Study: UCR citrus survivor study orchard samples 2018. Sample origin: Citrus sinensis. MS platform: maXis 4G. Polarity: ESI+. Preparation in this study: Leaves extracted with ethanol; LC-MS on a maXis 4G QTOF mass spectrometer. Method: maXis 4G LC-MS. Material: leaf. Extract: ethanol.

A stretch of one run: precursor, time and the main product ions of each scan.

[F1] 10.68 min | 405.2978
strong (>30%): 405.295
medium (5-30%): 109.102 119.085 123.116 131.088 135.119 159.118 334.117 365.256 373.092 403.152 403.204 403.255 403.314

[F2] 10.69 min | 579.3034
strong (>30%): 577.282 579.303
medium (5-30%): 265.086 421.240 549.288 550.293 561.286 562.286
weak (<5%): 391.193 405.206 419.186 420.224 433.198 460.224

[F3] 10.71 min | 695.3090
strong (>30%): 608.299 695.310
medium (5-30%): 479.211 480.220 507.238 579.261 580.259 593.271 609.305 635.284 649.277 650.278 677.303 691.523

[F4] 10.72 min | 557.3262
strong (>30%): 95.086 119.084 161.099 267.096 279.102 317.122 413.213 521.313 539.313 540.318 557.318
medium (5-30%): 203.034 555.275 555.407

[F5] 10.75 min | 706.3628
strong (>30%): 647.349 648.354 706.357
medium (5-30%): 446.202 475.241 503.263 531.270 532.265 546.292 618.314 632.327 633.331 649.358 703.319

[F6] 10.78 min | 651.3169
strong (>30%): 476.221 559.273 575.263 578.290 649.304 651.317
medium (5-30%): 407.225 422.246 576.269 579.295 605.286 607.327 608.334 649.496

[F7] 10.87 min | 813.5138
strong (>30%): 813.512
medium (5-30%): 184.074 519.293 535.291
weak (<5%): 91.039 135.078 163.145 335.260 351.259 520.291 521.303 537.298 651.449 811.394

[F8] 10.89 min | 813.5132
strong (>30%): 813.516
medium (5-30%): 184.077 519.291 520.292 535.296 536.288
weak (<5%): 187.147 237.140 313.276 317.210 335.261 359.260 811.401 811.428

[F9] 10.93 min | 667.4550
strong (>30%): 667.457
medium (5-30%): 333.207 389.229 664.435
weak (<5%): 123.042 148.996 334.208 543.402 544.399 581.383 664.931 665.328 665.445 665.503

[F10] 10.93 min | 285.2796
strong (>30%): 285.277
medium (5-30%): 81.071 89.059 90.064 111.080 115.963 139.113 145.123 149.140 229.220 243.888 261.893 265.259 279.900

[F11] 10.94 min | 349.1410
strong (>30%): 349.144
medium (5-30%): 81.071 93.070 99.082 139.057 186.102 187.146 195.091 235.098 239.030 243.075 251.122 271.171 347.254

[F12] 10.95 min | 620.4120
strong (>30%): 620.412
medium (5-30%): 217.118 281.094 313.143 459.227 617.477
weak (<5%): 99.081 171.073 190.058 227.931 381.205 425.204 487.190 555.230

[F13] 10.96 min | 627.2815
strong (>30%): 526.257 627.283
medium (5-30%): 369.209 397.198 398.207 425.198 451.208 452.221 498.264 527.260 553.243 554.248
weak (<5%): 424.227 555.247

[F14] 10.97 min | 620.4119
strong (>30%): 271.097 313.145 381.205 555.240 620.411
medium (5-30%): 215.068 245.083 257.077 314.147 325.143 487.174 499.168 556.247 617.504

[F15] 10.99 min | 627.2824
strong (>30%): 245.082 313.141 314.147 381.207 382.212 526.254 556.240 627.280
medium (5-30%): 271.097 369.203 488.183 553.240 555.240 568.241

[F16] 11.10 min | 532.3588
strong (>30%): 532.360
medium (5-30%): 145.101 529.389 530.390
weak (<5%): 95.084 97.100 109.099 133.105 207.099 225.109 446.002 507.234 518.193 529.880

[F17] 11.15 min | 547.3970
strong (>30%): 421.329 547.399
medium (5-30%): 422.331 545.443
weak (<5%): 82.946 133.101 152.106 282.278 294.160 298.349 403.314 423.346 429.381 439.266

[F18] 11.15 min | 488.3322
strong (>30%): 488.336
medium (5-30%): 131.050 232.130 427.357 485.369
weak (<5%): 174.988 333.249 361.158 466.708 472.405 477.334 485.411 485.924 486.258

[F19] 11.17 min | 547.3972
strong (>30%): 421.328 547.394
medium (5-30%): 123.040 404.320 422.331 423.339 544.461 545.307 545.382 545.452
weak (<5%): 144.092 189.011 270.142 271.113

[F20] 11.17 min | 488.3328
strong (>30%): 488.328
medium (5-30%): 119.089 131.084 134.063 189.053 222.106 233.079 259.096 332.148 412.399 428.365 432.164 447.315 485.367

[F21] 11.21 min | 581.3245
strong (>30%): 581.322
medium (5-30%): 85.027 97.063 115.074 151.076 201.167 206.201 321.263 361.209 535.263 565.301 577.535 579.285 579.392

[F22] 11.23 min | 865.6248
strong (>30%): 865.623
medium (5-30%): 643.286
weak (<5%): 123.123 152.045 489.160 533.248 561.284 562.288 579.258 621.304 622.302 624.316 644.286 688.787

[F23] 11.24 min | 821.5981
strong (>30%): 821.596
weak (<5%): 121.065 194.111 235.117 305.119 334.283 338.169 343.367 483.346 485.224 485.360 622.299 817.644 819.600

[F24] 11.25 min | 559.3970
strong (>30%): 557.440 559.399
medium (5-30%): 119.086 215.145 223.123 435.260 447.213 514.323 539.406 557.281
weak (<5%): 80.057 117.069 179.068 183.026

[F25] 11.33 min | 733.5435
strong (>30%): 733.545
weak (<5%): 137.057 149.131 175.116 176.143 237.121 250.113 340.937 387.204 413.271 474.430 731.410 731.480 731.565

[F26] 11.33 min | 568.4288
strong (>30%): 568.432
medium (5-30%): 119.085 145.102 157.102 160.123 171.116 173.131 183.122 229.093 338.252 476.371 477.358 565.300 565.408

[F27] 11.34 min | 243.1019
strong (>30%): 131.048 189.056 201.056 243.104
medium (5-30%): 115.055 159.050 160.046 172.049 175.042 187.033 188.080 189.025 197.910 210.878

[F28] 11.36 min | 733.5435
strong (>30%): 733.543
medium (5-30%): 151.147 175.133 204.157 295.114 313.970 351.294 495.289 559.271 604.534 730.382 731.322 731.396 731.498

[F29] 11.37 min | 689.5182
strong (>30%): 689.518
weak (<5%): 123.117 149.062 155.090 331.235 378.181 409.261 419.223 429.337 561.487 686.578 687.376 687.503 687.737

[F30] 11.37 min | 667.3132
strong (>30%): 594.287 667.314
medium (5-30%): 133.085 333.164 333.214 389.233 436.220 465.228 466.232 492.218 493.222 579.478 595.276 665.425

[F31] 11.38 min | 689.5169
strong (>30%): 689.516
medium (5-30%): 687.505
weak (<5%): 197.075 231.791 245.120 262.241 289.104 311.149 333.218 377.758 429.335 465.241 561.490 686.490

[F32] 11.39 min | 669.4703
strong (>30%): 669.471
medium (5-30%): 203.181 279.127 333.205 335.225 345.244 349.143 389.231 411.103 412.107 450.350 667.296 667.346 667.473

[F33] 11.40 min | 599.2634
strong (>30%): 599.264
weak (<5%): 483.178 484.182 497.194 498.202 499.215 571.235 572.236

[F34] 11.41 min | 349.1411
strong (>30%): 349.142
medium (5-30%): 83.086 95.086 109.102 111.117
weak (<5%): 97.096 119.086 125.059 137.133 155.045 179.142 263.084 275.121 347.184

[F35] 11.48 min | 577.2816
strong (>30%): 503.244 549.286 577.284
medium (5-30%): 391.188 405.210 406.216 420.225 421.235 433.200 461.202 473.193 476.218 504.247 550.290

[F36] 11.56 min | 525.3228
strong (>30%): 525.324
weak (<5%): 110.109 157.089 233.079 265.108 267.091 276.207 296.135 391.245 483.364 488.339 522.399 523.284 523.596

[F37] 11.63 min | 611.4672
strong (>30%): 259.206 611.464
medium (5-30%): 121.060 121.103 145.102 165.069 241.184 333.244 335.256 337.275 463.124 597.487 609.283 609.440

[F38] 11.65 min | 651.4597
strong (>30%): 651.461
medium (5-30%): 123.042 149.095 151.084 189.130 193.084 251.090 282.281 308.190 317.206 333.280 649.338 649.435 649.498

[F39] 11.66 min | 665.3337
strong (>30%): 559.267 619.292 665.335
medium (5-30%): 148.998 421.239 428.198 473.226 485.235 503.244 549.282 560.277 577.279 587.260 663.475

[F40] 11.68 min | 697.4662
strong (>30%): 697.465
medium (5-30%): 363.215 419.241
weak (<5%): 89.064 97.102 300.285 337.289 364.215 420.247 424.320 469.279 481.199 575.508 695.481

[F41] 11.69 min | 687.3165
strong (>30%): 687.320
medium (5-30%): 509.198 527.203 542.247 543.232 544.233 599.250 612.255 619.296 641.272 642.283 643.293 685.338 685.449

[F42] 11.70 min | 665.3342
strong (>30%): 559.269 560.274 619.285 665.333
medium (5-30%): 147.118 459.213 472.226 473.242 503.247 549.250 549.283 587.266 620.293 663.493

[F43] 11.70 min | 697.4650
strong (>30%): 697.468
medium (5-30%): 81.071 148.997 181.086 237.144 259.094 311.147 363.214 421.242 469.366 571.458 575.501 695.354 695.492

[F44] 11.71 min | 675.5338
strong (>30%): 675.535
medium (5-30%): 101.097 549.500 672.498 673.353 673.508
weak (<5%): 80.947 187.134 264.275 349.141 612.530 655.510 657.523 673.439

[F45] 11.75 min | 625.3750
strong (>30%): 625.374
medium (5-30%): 622.029 622.316 623.321
weak (<5%): 123.043 331.954 335.264 451.250 549.276 562.284 577.290 578.290 610.452 623.024

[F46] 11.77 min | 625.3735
strong (>30%): 625.377
medium (5-30%): 609.450 622.018 622.311 623.319
weak (<5%): 107.050 123.040 219.175 275.194 277.179 299.057 335.260 427.310 589.289

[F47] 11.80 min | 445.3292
strong (>30%): 152.106 179.073 429.370 445.334
medium (5-30%): 180.075 197.082 219.209 273.205 403.196 425.375 427.367 429.086 442.370 443.354

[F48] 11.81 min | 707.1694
strong (>30%): 707.171
medium (5-30%): 372.104 373.095
weak (<5%): 223.065 224.065 225.057 357.066 371.104 446.121 577.521 578.528 703.547 705.417 705.490

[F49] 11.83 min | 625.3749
strong (>30%): 622.030 622.308 625.376
medium (5-30%): 119.087 123.044 246.922 265.137 445.212 446.202 504.021 623.011 623.270 623.323 623.383

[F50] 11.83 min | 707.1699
strong (>30%): 707.167
medium (5-30%): 193.083 251.089 251.122 276.270 356.063 361.198 577.519 578.540 703.446 703.537 704.524 705.358 705.585

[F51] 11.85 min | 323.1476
strong (>30%): 323.147
medium (5-30%): 123.045 210.025 213.053 235.130 237.148 251.073 261.110 263.121 282.087 297.112 300.717 311.120 321.244

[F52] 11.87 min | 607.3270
strong (>30%): 561.289 607.326
medium (5-30%): 406.224 433.237 447.208 449.233 461.239 463.216 533.261 562.290 563.287 604.501 605.310 605.462

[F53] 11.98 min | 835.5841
strong (>30%): 671.535 672.541 835.585
medium (5-30%): 187.035 671.478 673.546 833.559
weak (<5%): 614.481 654.528 669.523 674.556 818.590 832.553 833.626

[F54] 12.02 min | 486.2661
strong (>30%): 81.072 95.086 97.024 117.958 123.081 136.975 167.028 182.912 184.081 215.017 277.187 310.099 483.407 484.407

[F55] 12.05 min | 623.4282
strong (>30%): 497.421 621.313
medium (5-30%): 83.087 137.129 241.179 313.271 336.265 342.312 421.269 431.178 460.228 498.426 561.286 621.415

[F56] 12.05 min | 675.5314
strong (>30%): 673.500 675.532
medium (5-30%): 123.079 249.192 335.176 337.275 339.285 479.354 549.256 549.493 613.447 615.449 672.445 673.295

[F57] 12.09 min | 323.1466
strong (>30%): 323.145
medium (5-30%): 227.070 239.075 241.051 243.103 263.136 265.090 269.088 281.081 282.076 288.138 321.167 321.238
weak (<5%): 159.114

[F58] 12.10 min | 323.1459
strong (>30%): 241.047 323.144
medium (5-30%): 137.057 166.073 171.045 181.076 211.075 217.048 229.063 239.067 253.078 282.081 297.108 321.202

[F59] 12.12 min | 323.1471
strong (>30%): 281.082 323.146
medium (5-30%): 147.044 168.056 191.071 225.099 227.068 239.068 241.087 255.065 261.905 282.090 285.116 321.171

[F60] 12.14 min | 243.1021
strong (>30%): 131.050 175.039 187.034 189.054 243.105
medium (5-30%): 133.976 155.085 159.045 188.073 191.032 200.107 201.056 209.060 229.084
